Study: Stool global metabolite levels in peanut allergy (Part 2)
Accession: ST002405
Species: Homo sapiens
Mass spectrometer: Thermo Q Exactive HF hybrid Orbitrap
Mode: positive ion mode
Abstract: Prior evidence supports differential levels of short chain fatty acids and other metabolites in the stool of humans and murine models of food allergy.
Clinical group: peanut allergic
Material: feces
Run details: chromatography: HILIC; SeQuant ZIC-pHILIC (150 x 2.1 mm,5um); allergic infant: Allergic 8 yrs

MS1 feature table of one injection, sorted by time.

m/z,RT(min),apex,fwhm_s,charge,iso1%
150.0763,7.02,1.8e5,19,-,-
308.1234,7.02,1.7e5,40,-,-
346.1476,7.02,1.6e5,34,-,-
103.0548,7.02,1.4e5,12,-,-
203.0921,7.02,1.4e5,24,-,-
245.1872,7.02,1.3e5,18,-,-
95.0610,7.02,1.2e5,14,-,-
169.0611,7.02,1.1e5,21,-,-
289.1407,7.02,1.0e5,18,-,-
201.1236,7.02,9.9e4,21,-,-
243.1337,7.02,9.7e4,24,-,-
352.1384,7.02,9.4e4,11,-,-
254.0485,7.02,9.2e4,21,-,-
203.1031,7.05,4.7e5,11,-,-
250.1274,7.05,4.6e5,24,-,-
141.0969,7.05,3.8e5,9,-,-
208.1182,7.05,3.3e5,24,-,-
256.0803,7.05,2.8e5,15,-,-
229.1545,7.05,2.4e5,20,-,-
251.1261,7.05,2.2e5,12,-,-
251.1237,7.05,2.0e5,14,-,-
310.1510,7.05,1.6e5,30,-,-
356.1321,7.05,1.5e5,15,-,-
185.0815,7.05,1.5e5,24,-,-
483.2078,7.05,1.4e5,21,-,-
364.1583,7.05,1.3e5,93,-,-
237.0856,7.05,1.3e5,24,-,-
297.1453,7.05,1.3e5,25,-,-
246.1343,7.05,1.2e5,45,-,-
234.0777,7.05,1.2e5,49,-,-
332.1717,7.05,1.2e5,12,-,-
300.1454,7.05,1.1e5,15,-,-
339.1537,7.05,1.1e5,34,-,-
210.0769,7.05,1.1e5,74,-,-
233.1141,7.05,9.8e4,22,-,-
124.0396,7.05,9.5e4,13,-,-
339.1563,7.05,9.1e4,7,-,-
302.1231,7.07,3.7e5,16,1,26
132.1022,7.07,2.6e5,8,-,-
312.1538,7.07,2.6e5,12,-,-
185.0924,7.07,1.4e5,24,-,-
350.1424,7.07,1.4e5,25,-,-
283.1162,7.07,1.4e5,21,-,-
227.1015,7.07,1.2e5,31,-,-
190.0773,7.07,1.1e5,14,-,-
289.1379,7.07,1.1e5,28,-,-
233.1124,7.07,1.0e5,30,-,-
192.1232,7.09,4.0e5,28,-,-
302.1256,7.09,3.6e5,15,1,26
214.1080,7.09,3.5e5,12,-,-
312.1503,7.09,3.4e5,10,-,-
205.1184,7.09,2.6e5,20,-,-
245.1848,7.09,2.1e5,14,-,-
308.1200,7.09,1.7e5,40,-,-
115.0757,7.09,1.6e5,23,-,-
163.0799,7.09,1.3e5,19,-,-
203.0921,7.09,1.2e5,38,-,-
177.0661,7.09,1.2e5,24,-,-
98.0607,7.09,1.1e5,16,-,-
143.0705,7.11,5.4e5,29,-,-
133.0862,7.11,3.8e5,21,-,-
133.0320,7.11,3.7e5,15,-,-
205.1189,7.11,3.2e5,19,-,-
134.0813,7.11,2.4e5,20,-,-
128.0710,7.11,2.1e5,35,-,-
483.2027,7.11,2.1e5,22,-,-
152.1285,7.11,1.7e5,48,-,-
274.1384,7.11,1.4e5,27,-,-
196.0582,7.11,1.4e5,22,-,-
320.1983,7.11,1.3e5,27,-,-
209.0780,7.11,1.0e5,15,-,-
380.1560,7.11,9.9e4,46,-,-
189.1238,7.11,9.9e4,15,-,-
338.3402,7.11,9.9e4,14,-,-
303.1675,7.11,9.6e4,51,-,-
160.0314,7.11,9.4e4,14,-,-
230.1026,7.13,4.3e5,20,-,-
262.1638,7.13,3.9e5,29,-,-
262.1296,7.13,2.8e5,28,-,-
273.0831,7.13,2.7e5,15,-,-
295.0648,7.13,1.8e5,15,-,-
184.0610,7.13,1.4e5,31,-,-
264.1128,7.13,1.3e5,18,-,-
183.0656,7.13,1.2e5,31,-,-
178.0728,7.13,1.2e5,15,-,-
175.0020,7.13,1.1e5,18,-,-
222.0794,7.13,1.1e5,24,-,-
166.1245,7.13,1.1e5,21,-,-
97.0655,7.13,1.0e5,24,-,-
300.1427,7.13,1.0e5,33,-,-
364.1620,7.13,1.0e5,37,-,-
378.1178,7.13,9.9e4,35,-,-
325.1117,7.13,9.2e4,14,-,-
276.1454,7.15,2.8e5,22,-,-
256.0825,7.15,2.7e5,23,-,-
213.0989,7.15,2.6e5,25,-,-
295.0675,7.15,2.5e5,15,-,-
123.0404,7.15,2.2e5,31,-,-
163.1332,7.15,1.8e5,52,-,-
196.0968,7.15,1.6e5,19,-,-
